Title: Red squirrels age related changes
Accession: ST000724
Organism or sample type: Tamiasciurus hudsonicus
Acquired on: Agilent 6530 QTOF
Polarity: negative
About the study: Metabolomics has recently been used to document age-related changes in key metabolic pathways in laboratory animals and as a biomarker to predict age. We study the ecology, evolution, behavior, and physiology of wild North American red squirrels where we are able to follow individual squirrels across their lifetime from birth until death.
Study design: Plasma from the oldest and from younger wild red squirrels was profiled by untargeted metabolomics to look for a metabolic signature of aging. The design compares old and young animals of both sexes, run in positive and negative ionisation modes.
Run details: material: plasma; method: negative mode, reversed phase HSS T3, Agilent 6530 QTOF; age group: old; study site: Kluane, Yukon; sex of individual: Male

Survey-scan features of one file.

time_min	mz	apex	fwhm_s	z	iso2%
24.18	778.522	1.8e3	4	1	54
24.18	595.377	1.4e3	4	-	-
24.19	491.360	7.5e3	8	1	17
24.20	568.495	6.9e3	4	1	-
24.20	407.314	2.8e3	3	1	-
24.20	468.255	2.3e3	4	1	-
24.21	790.525	5.3e3	6	1	39
24.21	982.748	3.7e3	5	1	21
24.21	700.491	3.0e3	4	-	-
24.21	487.264	2.1e3	2	-	-
24.21	766.539	2.0e3	6	1	-
24.21	701.504	1.5e3	4	1	-
24.21	830.563	1.4e3	7	-	-
24.23	806.497	3.2e3	4	1	-
24.24	134.866	2.6e3	19	-	-
24.26	868.538	4.6e3	8	-	-
24.26	962.534	4.1e3	6	1	23
24.26	884.521	3.2e3	7	-	-
24.26	841.565	2.1e3	4	1	23
24.26	956.520	1.7e3	8	1	25
24.28	365.342	4.9e3	3	1	-
24.28	838.562	2.9e3	4	1	-
24.28	538.297	2.2e3	3	-	-
24.28	348.947	2.2e3	4	-	-
24.28	952.508	1.7e3	5	-	-
24.28	912.507	1.6e3	16	1	29
24.28	376.927	1.4e3	8	1	32
24.29	144.923	6.2e3	19	1	-
24.29	362.946	3.8e3	8	1	16
24.29	163.898	3.3e3	5	-	-
24.29	165.896	1.6e3	4	-	-
24.30	119.908	2.9e3	5	-	-
24.30	912.516	1.4e3	4	1	33
24.31	741.546	2.0e3	3	1	-
24.31	882.546	1.8e3	5	1	-
24.31	814.560	9.1e3	5	1	-
24.31	173.926	6.7e3	17	-	-
24.34	698.911	2.0e3	13	-	-
24.34	732.498	1.8e3	4	1	-
24.34	900.572	1.8e3	7	-	-
24.35	986.534	2.7e3	5	1	26
24.35	908.520	2.2e3	5	1	56
24.35	134.869	2.0e3	5	-	-
24.36	876.577	7.1e3	5	-	-
24.36	753.550	1.5e3	4	1	22
24.38	704.525	2.0e3	5	1	-
24.39	770.514	7.2e3	6	1	-
24.42	708.498	6.5e3	4	1	-
24.43	939.729	1.9e3	10	-	-
24.43	773.536	1.6e3	5	1	-
24.46	877.580	3.9e3	6	-	-
24.46	684.498	1.7e3	4	1	-
24.49	696.498	6.7e3	3	1	-
24.49	772.588	4.0e3	3	-	-
24.49	782.500	1.9e3	4	1	-
24.49	752.524	1.7e3	4	1	-
24.50	572.482	9.4e3	4	1	37
24.50	726.513	2.1e3	5	1	-
24.51	814.560	3.0e3	4	1	-
24.51	706.542	2.5e3	4	1	-
24.51	860.521	1.8e3	4	-	-
24.51	231.931	2.0e3	7	-	-
24.52	173.957	3.6e3	3	-	-
24.52	836.580	2.5e3	4	1	27
24.52	147.927	1.5e3	7	-	-
24.53	217.952	9.4e3	6	1	8
24.53	173.928	7.3e3	16	-	-
24.53	710.513	4.9e3	4	1	16
24.53	353.343	2.9e3	4	1	-
24.54	920.564	8.6e3	3	1	18
24.54	938.523	1.8e3	5	-	-
24.55	129.936	7.0e3	33	-	-
24.55	749.532	1.5e3	6	-	-
24.56	790.556	6.7e3	4	1	-
24.56	832.521	2.7e3	3	-	-
24.56	834.616	2.4e3	2	-	-
24.56	776.532	2.2e3	4	1	-
24.57	686.513	2.2e3	4	1	-
24.59	724.528	4.6e3	5	1	-
24.64	964.553	1.7e3	10	1	-
24.66	526.276	4.8e3	2	-	-
24.66	473.400	4.3e3	3	1	-
24.67	598.497	4.7e3	4	1	41
24.67	788.539	3.6e3	4	-	-
24.67	102.935	3.5e3	6	-	-
24.67	607.460	2.3e3	4	-	-
24.67	911.730	1.9e3	5	1	53
24.67	784.549	1.8e3	6	1	62
24.67	894.454	1.6e3	2	-	-
24.67	595.459	1.6e3	4	-	-
24.68	743.537	9.1e3	4	-	-
24.68	808.519	7.7e3	4	1	-
24.68	192.928	6.6e3	4	-	-
24.68	814.534	6.1e3	4	1	-
24.68	714.511	5.0e3	5	-	-
24.68	744.552	4.3e3	6	-	-
24.68	421.227	3.8e3	7	1	-
24.68	850.567	3.3e3	3	1	-
24.68	148.930	3.0e3	4	-	-
24.68	945.776	2.8e3	5	1	-
24.68	194.924	2.2e3	4	-	-
24.68	822.542	2.0e3	7	-	-
24.68	759.554	2.0e3	5	-	-
24.68	507.274	1.9e3	5	-	-
24.68	391.288	1.9e3	7	-	-
24.68	939.729	1.7e3	4	1	-
24.68	411.384	1.7e3	3	-	-
24.68	796.549	1.6e3	5	-	-
24.68	403.166	1.6e3	5	-	-
24.68	782.555	1.6e3	4	-	-
24.68	957.741	1.4e3	6	1	83
24.69	337.205	7.6e3	5	1	-
24.69	798.605	6.4e3	4	1	-
24.69	146.926	6.2e3	5	-	-
24.69	756.554	4.9e3	6	1	32
24.69	745.499	4.9e3	4	-	-
24.69	621.305	4.2e3	4	1	-
24.69	283.264	4.1e3	4	1	-
24.69	845.554	3.4e3	4	-	-
24.69	789.550	3.0e3	4	-	-
24.69	883.540	2.8e3	5	-	-
24.69	674.514	2.8e3	4	1	-
24.69	323.220	2.3e3	5	-	-
24.69	557.458	2.3e3	4	1	-
24.69	800.571	2.0e3	5	-	-
24.69	431.193	1.7e3	4	-	-
24.69	916.613	1.7e3	5	-	-
24.69	477.306	1.6e3	5	-	-
24.69	705.550	1.6e3	7	1	-
24.69	279.232	1.5e3	5	-	-
24.69	377.270	1.5e3	6	-	-
24.70	116.928	9.6e3	4	1	-
24.70	736.526	9.6e3	4	1	68
24.70	465.305	6.7e3	5	1	13
24.70	843.572	5.5e3	4	-	-
24.70	179.056	4.3e3	6	-	-
24.70	487.286	3.4e3	4	-	-
24.70	293.179	2.6e3	5	-	-
24.70	912.466	2.5e3	3	-	-
24.70	715.539	2.3e3	5	-	-
24.70	411.242	2.1e3	6	-	-
24.70	190.929	2.1e3	5	-	-
24.70	455.270	2.0e3	5	-	-
24.70	571.291	1.9e3	5	1	-
24.70	797.546	1.8e3	5	-	-
24.70	340.204	1.7e3	8	-	-
24.70	180.899	1.7e3	5	-	-
24.70	101.024	1.6e3	7	-	-
24.70	660.496	1.5e3	3	-	-
24.70	530.273	1.5e3	6	-	-
24.71	832.524	9.5e3	4	-	-
24.71	483.274	8.8e3	5	1	-
24.71	826.564	6.5e3	4	1	-
24.71	771.527	4.5e3	6	-	-
24.71	760.531	4.1e3	5	1	81
24.71	255.232	3.7e3	4	-	-
24.71	110.976	3.3e3	5	-	-
24.71	920.572	2.6e3	5	1	-
24.71	691.532	2.3e3	6	1	25
24.71	351.250	2.2e3	5	-	-
24.71	751.540	2.2e3	6	-	-
24.71	935.747	1.7e3	5	1	51
24.71	870.449	5.3e3	4	1	52
24.71	307.195	4.9e3	7	1	-
24.71	145.925	4.1e3	6	-	-
24.71	763.556	2.3e3	4	-	-
24.71	225.062	2.0e3	5	-	-
24.71	868.561	1.9e3	3	1	-
24.71	495.324	1.5e3	4	-	-
24.71	142.929	1.4e3	6	-	-
24.72	774.548	8.4e3	5	-	-
24.72	339.200	7.3e3	7	-	-
24.72	478.296	3.6e3	6	1	-
24.72	504.254	3.2e3	6	1	46
24.72	562.297	3.2e3	6	1	-
24.72	98.939	2.7e3	6	-	-
24.72	906.598	2.5e3	5	1	-
24.72	173.958	2.4e3	5	-	-
24.72	488.281	2.4e3	6	-	-
24.72	851.625	2.1e3	4	-	-
24.72	513.283	1.9e3	7	-	-
24.72	566.250	1.8e3	6	1	-
24.73	134.888	4.5e3	5	-	-
24.73	908.570	3.8e3	3	1	26
24.73	738.621	3.5e3	4	1	-
24.73	633.475	3.3e3	3	1	-
24.73	512.282	3.0e3	6	-	-
24.73	128.950	2.8e3	7	-	-
24.73	690.510	2.6e3	3	-	-
24.73	132.868	2.4e3	24	-	-
24.73	591.461	2.0e3	4	1	-
24.73	623.445	2.0e3	3	-	-
24.73	552.269	1.7e3	6	-	-
24.73	505.253	1.6e3	5	-	-
24.73	118.925	1.6e3	7	-	-
24.74	618.524	4.8e3	4	1	44
24.75	846.555	4.2e3	9	1	-
24.76	134.865	2.5e3	7	-	-
24.76	787.574	1.5e3	4	-	-
24.77	952.549	1.6e3	4	1	-
